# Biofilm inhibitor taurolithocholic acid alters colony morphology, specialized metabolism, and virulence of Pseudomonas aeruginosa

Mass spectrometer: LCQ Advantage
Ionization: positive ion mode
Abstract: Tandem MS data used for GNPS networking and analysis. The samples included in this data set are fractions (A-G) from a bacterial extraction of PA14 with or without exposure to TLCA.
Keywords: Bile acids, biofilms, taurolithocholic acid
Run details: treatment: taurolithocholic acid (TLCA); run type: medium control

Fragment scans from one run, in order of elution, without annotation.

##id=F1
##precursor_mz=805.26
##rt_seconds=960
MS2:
* 302.13 -> 0.12,
* 366.92 -> 0.12,
* 413.00 -> 1.00,
* 413.98 -> 0.91,
* 456.91 -> 0.05,
* 663.22 -> 0.19,
* 687.86 -> 0.09

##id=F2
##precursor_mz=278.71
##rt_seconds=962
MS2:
* 148.94 -> 0.68,
* 162.94 -> 0.08,
* 166.78 -> 0.42,
* 178.36 -> 0.10,
* 184.86 -> 0.13,
* 187.95 -> 0.06,
* 202.66 -> 0.13,
* 203.78 -> 0.05,
* 204.58 -> 1.00,
* 222.83 -> 0.13,
* 232.86 -> 0.09,
* 235.98 -> 0.07,
* 260.79 -> 0.08,
* 264.62 -> 0.08

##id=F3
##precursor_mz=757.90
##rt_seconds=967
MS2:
* 266.79 -> 0.31,
* 281.02 -> 0.30,
* 282.65 -> 0.09,
* 296.94 -> 0.20,
* 298.45 -> 1.00,
* 312.62 -> 0.06,
* 323.78 -> 0.06,
* 329.86 -> 0.05,
* 342.39 -> 0.07,
* 356.50 -> 0.09,
* 358.29 -> 0.35,
* 368.95 -> 0.07,
* 372.91 -> 0.17,
* 414.95 -> 0.17,
* 428.64 -> 0.40,
* 502.05 -> 0.17,
* 502.72 -> 0.53,
* 711.13 -> 0.08

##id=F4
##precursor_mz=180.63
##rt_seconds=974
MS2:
* 122.85 -> 0.24,
* 138.90 -> 0.08,
* 148.58 -> 0.13,
* 162.73 -> 1.00,
* 166.69 -> 0.16

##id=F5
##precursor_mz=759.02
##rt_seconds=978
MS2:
* 266.86 -> 0.11,
* 281.03 -> 0.15,
* 282.33 -> 0.07,
* 284.68 -> 0.05,
* 297.17 -> 0.07,
* 298.47 -> 1.00,
* 299.54 -> 0.14,
* 312.51 -> 0.07,
* 325.22 -> 0.05,
* 354.76 -> 0.12,
* 358.40 -> 0.15,
* 359.43 -> 0.08,
* 372.44 -> 0.05,
* 414.90 -> 0.12,
* 428.81 -> 0.40,
* 429.99 -> 0.06,
* 502.81 -> 0.49,
* 503.69 -> 0.05

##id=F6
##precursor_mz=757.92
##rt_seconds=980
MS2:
* 229.56 -> 0.06,
* 266.95 -> 0.05,
* 269.19 -> 0.05,
* 280.84 -> 0.10,
* 282.58 -> 0.23,
* 298.50 -> 1.00,
* 311.68 -> 0.06,
* 312.60 -> 0.23,
* 344.64 -> 0.07,
* 358.66 -> 0.15,
* 414.81 -> 0.15,
* 428.80 -> 0.27,
* 502.74 -> 0.45,
* 600.23 -> 0.08,
* 616.79 -> 0.05,
* 644.96 -> 0.05,
* 663.40 -> 0.05,
* 739.39 -> 0.06

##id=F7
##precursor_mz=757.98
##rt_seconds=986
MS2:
* 266.84 -> 0.11,
* 280.83 -> 0.31,
* 282.10 -> 0.05,
* 282.74 -> 0.14,
* 284.57 -> 0.06,
* 298.47 -> 1.00,
* 312.65 -> 0.07,
* 324.96 -> 0.18,
* 327.39 -> 0.06,
* 356.31 -> 0.07,
* 357.74 -> 0.11,
* 358.43 -> 0.32,
* 414.64 -> 0.15,
* 415.58 -> 0.09,
* 428.74 -> 0.56,
* 502.83 -> 0.33,
* 661.84 -> 0.06,
* 711.30 -> 0.05

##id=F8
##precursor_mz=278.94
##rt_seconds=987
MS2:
* 149.03 -> 0.69,
* 166.75 -> 0.46,
* 176.90 -> 0.09,
* 199.50 -> 0.04,
* 204.64 -> 1.00,
* 264.63 -> 0.10,
* 269.19 -> 0.24,
* 278.81 -> 0.08

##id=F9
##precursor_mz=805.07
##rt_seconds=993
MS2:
* 412.54 -> 0.09,
* 413.16 -> 0.73,
* 414.12 -> 1.00,
* 603.29 -> 0.05,
* 759.16 -> 0.10,
* 788.53 -> 0.05

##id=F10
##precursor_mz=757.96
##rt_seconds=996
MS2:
* 266.93 -> 0.28,
* 280.91 -> 0.30,
* 282.80 -> 0.15,
* 296.59 -> 0.14,
* 298.44 -> 1.00,
* 312.64 -> 0.53,
* 325.26 -> 0.16,
* 354.97 -> 0.07,
* 357.57 -> 0.14,
* 358.45 -> 0.33,
* 372.58 -> 0.13,
* 414.84 -> 0.27,
* 428.72 -> 0.35,
* 442.96 -> 0.07,
* 446.55 -> 0.12,
* 502.77 -> 0.67,
* 644.96 -> 0.10,
* 675.91 -> 0.12

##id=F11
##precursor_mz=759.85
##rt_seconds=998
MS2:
* 280.78 -> 0.22,
* 281.85 -> 0.19,
* 283.43 -> 0.13,
* 296.73 -> 0.14,
* 298.06 -> 0.31,
* 298.67 -> 1.00,
* 299.62 -> 0.71,
* 312.50 -> 0.16,
* 358.57 -> 0.38,
* 359.62 -> 0.27,
* 414.91 -> 0.11,
* 415.70 -> 0.24,
* 429.05 -> 0.29,
* 429.87 -> 0.42,
* 502.76 -> 0.45,
* 503.72 -> 0.66,
* 504.67 -> 0.11,
* 622.98 -> 0.13

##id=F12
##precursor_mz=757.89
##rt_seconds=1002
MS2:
* 264.96 -> 0.05,
* 267.00 -> 0.05,
* 280.98 -> 0.24,
* 282.48 -> 0.06,
* 297.46 -> 0.17,
* 298.54 -> 1.00,
* 312.46 -> 0.13,
* 327.22 -> 0.07,
* 344.37 -> 0.12,
* 354.88 -> 0.15,
* 358.55 -> 0.56,
* 372.52 -> 0.08,
* 428.58 -> 0.22,
* 442.59 -> 0.12,
* 444.67 -> 0.05,
* 446.17 -> 0.05,
* 502.73 -> 0.40,
* 520.53 -> 0.09
